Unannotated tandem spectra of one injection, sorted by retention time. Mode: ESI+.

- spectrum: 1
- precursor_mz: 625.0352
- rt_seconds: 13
m/z (Th),abundance
289.9425,24
331.9530,33
393.9698,51
413.9756,34
415.9717,28
455.9857,54
475.9937,48
477.9885,67
478.9899,26
540.0050,156
541.0074,48
558.0149,72
622.0287,999
623.0312,443

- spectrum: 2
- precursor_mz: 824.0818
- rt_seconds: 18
m/z (Th),abundance
132.9962,89
134.9986,107
155.0452,123
165.0812,149
182.9561,91
200.0642,102
203.0521,999
204.0535,57
208.9494,128
218.0395,81
218.9948,97
365.0981,99
366.8430,102
439.8741,120
449.8720,83
453.8450,81
473.8638,97
474.8165,83
479.9428,193
490.4277,83
491.3881,102
525.3429,81
559.1617,89
566.9324,78
576.8320,78
602.0439,78
622.0166,60
638.9540,83
644.0067,506
645.0217,89
645.0551,170
646.0093,52
682.8830,81
713.9947,104
728.0255,99

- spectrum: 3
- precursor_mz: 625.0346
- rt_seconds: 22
m/z (Th),abundance
331.9542,42
351.9594,23
393.9702,48
413.9767,28
415.9721,31
455.9882,37
475.9926,32
477.9890,83
540.0052,185
541.0092,43
558.0159,61
622.0287,999
623.0306,374

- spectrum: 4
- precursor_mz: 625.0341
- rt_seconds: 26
m/z (Th),abundance
331.9535,28
393.9698,36
413.9746,32
415.9712,33
455.9883,32
475.9941,42
477.9892,68
478.9897,24
540.0052,144
541.0089,38
558.0158,48
622.0286,999
623.0316,364

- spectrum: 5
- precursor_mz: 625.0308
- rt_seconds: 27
m/z (Th),abundance
289.9440,23
290.9277,21
331.9524,29
351.9594,24
393.9690,39
413.9752,26
415.9714,22
455.9874,40
475.9913,33
477.9880,75
540.0054,156
541.0066,44
558.0169,49
622.0281,999
623.0305,369

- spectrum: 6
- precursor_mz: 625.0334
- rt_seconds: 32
m/z (Th),abundance
289.9439,23
331.9522,30
393.9703,53
413.9750,21
415.9711,29
455.9864,32
475.9941,34
477.9878,69
540.0038,176
541.0081,42
558.0162,58
622.0278,999
623.0306,341

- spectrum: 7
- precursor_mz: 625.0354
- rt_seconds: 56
m/z (Th),abundance
331.9529,27
351.9587,29
393.9700,58
413.9766,28
415.9730,26
455.9864,42
475.9940,47
477.9886,59
540.0045,169
541.0079,45
558.0171,53
622.0281,999
623.0310,372

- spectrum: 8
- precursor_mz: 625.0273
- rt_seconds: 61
m/z (Th),abundance
331.9547,29
351.9575,22
393.9693,45
413.9769,28
415.9724,24
455.9879,40
475.9918,38
477.9889,63
540.0043,171
541.0098,42
558.0134,51
622.0281,999
623.0314,328

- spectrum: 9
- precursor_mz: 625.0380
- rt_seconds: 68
m/z (Th),abundance
331.9525,27
351.9590,26
393.9702,46
413.9763,32
415.9721,26
455.9872,45
475.9924,52
477.9885,66
478.9903,23
540.0059,170
541.0079,49
558.0166,55
622.0286,999
623.0304,381

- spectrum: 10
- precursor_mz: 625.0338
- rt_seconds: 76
m/z (Th),abundance
331.9529,25
351.9574,26
393.9673,47
413.9764,40
415.9722,35
455.9873,42
475.9910,40
477.9884,75
478.9920,21
540.0040,166
541.0073,44
558.0137,51
622.0284,999
623.0310,428

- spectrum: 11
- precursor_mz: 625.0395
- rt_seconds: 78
m/z (Th),abundance
331.9516,31
351.9603,22
393.9698,35
413.9759,35
415.9713,31
455.9879,39
475.9928,43
477.9874,71
478.9893,20
540.0056,156
541.0085,51
558.0146,55
622.0287,999
623.0309,367

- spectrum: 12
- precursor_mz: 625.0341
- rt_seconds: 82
m/z (Th),abundance
393.9713,47
413.9755,21
415.9704,36
455.9857,39
457.9827,22
475.9925,50
477.9879,83
540.0050,159
541.0090,54
558.0154,63
622.0280,999
623.0308,390

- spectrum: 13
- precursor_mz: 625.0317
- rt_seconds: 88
m/z (Th),abundance
331.9534,41
351.9595,24
393.9713,50
413.9749,35
415.9721,30
455.9873,42
475.9919,53
477.9886,77
540.0055,172
541.0062,45
558.0164,61
622.0281,999
623.0306,384

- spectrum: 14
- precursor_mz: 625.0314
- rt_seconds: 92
m/z (Th),abundance
331.9527,27
351.9576,23
393.9706,49
413.9735,43
415.9730,42
455.9879,37
475.9920,45
477.9900,66
478.9889,36
540.0058,208
541.0084,52
558.0129,64
559.0209,21
622.0283,999
623.0315,411

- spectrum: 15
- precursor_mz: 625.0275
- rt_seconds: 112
m/z (Th),abundance
331.9518,22
393.9704,51
413.9761,24
415.9736,29
455.9860,43
475.9915,42
477.9863,70
540.0059,159
541.0110,49
558.0173,55
622.0284,999
623.0317,390

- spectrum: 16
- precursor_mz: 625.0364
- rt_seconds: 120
m/z (Th),abundance
289.9424,21
331.9561,20
351.9612,20
393.9676,56
413.9778,27
415.9728,25
455.9864,39
475.9938,34
477.9879,67
540.0069,159
541.0071,53
558.0168,65
622.0287,999
623.0325,341

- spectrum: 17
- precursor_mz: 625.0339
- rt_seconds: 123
m/z (Th),abundance
289.9410,20
331.9529,33
351.9591,20
393.9689,51
413.9753,38
415.9707,42
455.9844,54
475.9928,46
477.9877,97
540.0056,178
541.0080,46
558.0168,63
622.0284,999
623.0302,403

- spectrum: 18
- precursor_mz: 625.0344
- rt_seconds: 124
m/z (Th),abundance
289.9442,22
331.9531,25
351.9599,22
393.9707,44
413.9771,28
415.9711,27
455.9868,53
475.9933,39
477.9883,73
540.0057,168
541.0068,50
558.0148,54
622.0286,999
623.0314,333

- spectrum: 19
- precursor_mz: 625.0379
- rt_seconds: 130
m/z (Th),abundance
289.9440,23
331.9511,22
351.9580,20
393.9702,51
413.9760,22
415.9718,37
455.9840,43
475.9940,39
477.9883,67
540.0038,195
541.0082,43
558.0153,65
559.0220,21
622.0287,999
623.0308,417

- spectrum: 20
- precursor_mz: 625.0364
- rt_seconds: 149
m/z (Th),abundance
331.9541,42
351.9601,30
393.9688,56
413.9745,40
415.9716,46
455.9871,39
457.9788,24
475.9926,55
477.9885,70
478.9922,23
540.0054,167
541.0086,52
558.0166,67
622.0289,999
623.0307,442

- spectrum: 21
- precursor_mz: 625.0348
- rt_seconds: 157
m/z (Th),abundance
289.9409,22
331.9534,26
393.9678,34
413.9779,36
415.9693,32
455.9876,34
475.9922,38
477.9874,79
478.9917,22
540.0057,146
541.0099,33
558.0157,50
622.0284,999
623.0316,326

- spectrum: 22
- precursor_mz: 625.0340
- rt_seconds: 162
m/z (Th),abundance
287.9466,21
289.9431,30
331.9537,28
393.9698,53
413.9760,39
415.9699,39
455.9871,36
475.9927,40
477.9885,77
540.0058,181
541.0088,33
558.0154,65
559.0209,23
622.0287,999
623.0313,400

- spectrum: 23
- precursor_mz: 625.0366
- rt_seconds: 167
m/z (Th),abundance
269.9366,20
311.9448,21
331.9535,24
393.9692,68
413.9774,27
415.9739,25
455.9888,29
475.9934,46
477.9920,71
540.0051,160
541.0070,57
558.0154,81
622.0287,999
623.0316,393

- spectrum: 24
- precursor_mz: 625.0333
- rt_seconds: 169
m/z (Th),abundance
289.9420,24
331.9527,29
351.9606,25
393.9713,48
413.9756,32
415.9720,35
455.9836,35
475.9928,58
477.9904,70
478.9904,20
540.0045,153
541.0059,52
558.0159,62
622.0283,999
623.0303,410

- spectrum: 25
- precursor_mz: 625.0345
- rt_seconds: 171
m/z (Th),abundance
289.9427,26
331.9540,34
351.9601,21
393.9684,44
413.9725,32
415.9703,21
455.9849,25
475.9930,53
477.9893,70
540.0063,168
541.0068,39
558.0151,50
622.0283,999
623.0309,365

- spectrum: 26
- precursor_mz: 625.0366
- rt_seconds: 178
m/z (Th),abundance
331.9539,26
351.9597,20
393.9687,54
413.9770,30
415.9700,29
455.9870,43
475.9947,41
477.9890,65
478.9904,21
540.0052,142
541.0079,43
558.0144,66
559.0233,21
622.0281,999
623.0315,375

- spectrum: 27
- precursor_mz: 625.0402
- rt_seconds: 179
m/z (Th),abundance
331.9539,24
393.9703,50
413.9759,40
415.9710,26
455.9872,39
475.9902,38
477.9902,70
540.0054,161
541.0074,43
558.0158,50
622.0285,999
623.0308,407

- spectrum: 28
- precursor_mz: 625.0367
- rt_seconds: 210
m/z (Th),abundance
269.9367,23
289.9440,20
331.9520,35
351.9588,27
393.9691,62
413.9787,36
415.9707,34
455.9873,41
475.9936,41
477.9881,76
540.0053,174
541.0071,51
558.0173,59
622.0283,999
623.0306,365

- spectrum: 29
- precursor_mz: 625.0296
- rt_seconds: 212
m/z (Th),abundance
331.9531,39
393.9699,35
413.9764,34
415.9716,35
455.9864,33
457.9825,20
475.9938,51
477.9879,66
540.0059,159
541.0089,41
558.0170,54
622.0284,999
623.0316,416

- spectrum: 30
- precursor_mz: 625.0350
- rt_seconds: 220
m/z (Th),abundance
331.9525,27
351.9605,27
393.9722,49
415.9729,27
455.9900,34
457.9819,27
475.9934,50
477.9898,78
478.9897,22
540.0049,148
541.0081,41
558.0152,68
622.0286,999
623.0312,345

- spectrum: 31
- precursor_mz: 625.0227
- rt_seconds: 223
m/z (Th),abundance
331.9525,31
351.9603,38
393.9709,37
413.9757,26
415.9716,29
455.9849,40
475.9913,63
477.9883,70
540.0071,154
541.0087,48
558.0153,72
622.0291,999
623.0308,372

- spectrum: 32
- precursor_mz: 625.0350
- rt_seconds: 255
m/z (Th),abundance
289.9430,21
331.9522,42
393.9696,45
413.9779,29
415.9709,30
455.9850,31
475.9922,47
477.9887,100
478.9845,22
540.0045,153
541.0076,41
558.0154,58
622.0278,999
623.0306,387

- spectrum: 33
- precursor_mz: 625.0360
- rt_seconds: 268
m/z (Th),abundance
290.9242,23
291.9368,22
331.9518,33
351.9602,24
393.9698,57
413.9783,37
415.9702,28
455.9886,34
475.9936,42
477.9877,92
540.0047,190
541.0079,48
558.0172,66
622.0294,999
623.0316,372

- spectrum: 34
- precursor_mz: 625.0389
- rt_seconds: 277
m/z (Th),abundance
289.9425,22
331.9532,32
351.9591,25
393.9720,37
413.9764,34
415.9748,28
455.9861,35
475.9945,47
477.9883,65
540.0046,159
541.0091,55
558.0182,57
559.0162,28
622.0283,999
623.0322,361

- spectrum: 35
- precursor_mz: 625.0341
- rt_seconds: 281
m/z (Th),abundance
331.9522,26
351.9603,27
393.9702,43
413.9754,38
415.9709,42
455.9849,30
457.9777,20
475.9937,52
477.9886,63
540.0069,167
541.0071,53
558.0171,56
622.0288,999
623.0312,403

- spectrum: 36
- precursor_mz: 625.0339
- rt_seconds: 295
m/z (Th),abundance
269.9370,24
289.9432,25
331.9525,30
351.9614,30
393.9695,56
413.9775,25
415.9738,26
455.9875,27
475.9925,50
477.9897,61
540.0049,159
541.0083,42
558.0164,49
622.0281,999
623.0314,373

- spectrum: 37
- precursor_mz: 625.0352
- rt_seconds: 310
m/z (Th),abundance
291.9378,20
331.9534,26
351.9600,22
393.9701,69
413.9762,23
415.9684,35
455.9866,64
457.9837,26
475.9927,39
477.9888,77
478.9853,22
540.0063,181
541.0063,49
558.0165,63
559.0194,32
622.0287,999
623.0307,380

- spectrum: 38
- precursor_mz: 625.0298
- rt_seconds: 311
m/z (Th),abundance
125.9927,22
331.9520,27
333.9484,22
351.9598,30
393.9699,44
413.9726,34
415.9732,24
455.9826,44
475.9953,46
477.9893,63
540.0053,163
541.0093,38
558.0137,57
622.0291,999
623.0314,403

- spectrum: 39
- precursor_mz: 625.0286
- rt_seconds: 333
m/z (Th),abundance
289.9451,24
331.9556,29
373.9626,29
393.9713,38
413.9764,47
415.9741,21
455.9887,41
475.9913,37
477.9881,66
540.0059,153
541.0096,52
558.0142,52
622.0283,999
623.0324,371

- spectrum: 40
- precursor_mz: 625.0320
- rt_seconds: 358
m/z (Th),abundance
269.9414,21
289.9428,25
329.9562,21
331.9527,30
351.9591,22
371.9655,24
391.9731,22
393.9688,56
413.9763,28
455.9877,36
475.9932,36
477.9890,77
540.0058,152
541.0074,38
558.0159,53
622.0287,999
623.0312,433

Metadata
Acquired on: maXis Impact
This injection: method: C18 reversed-phase, positive polarity, maXis Impact; run type: blank
Study: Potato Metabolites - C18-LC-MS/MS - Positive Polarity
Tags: Potato metabolites
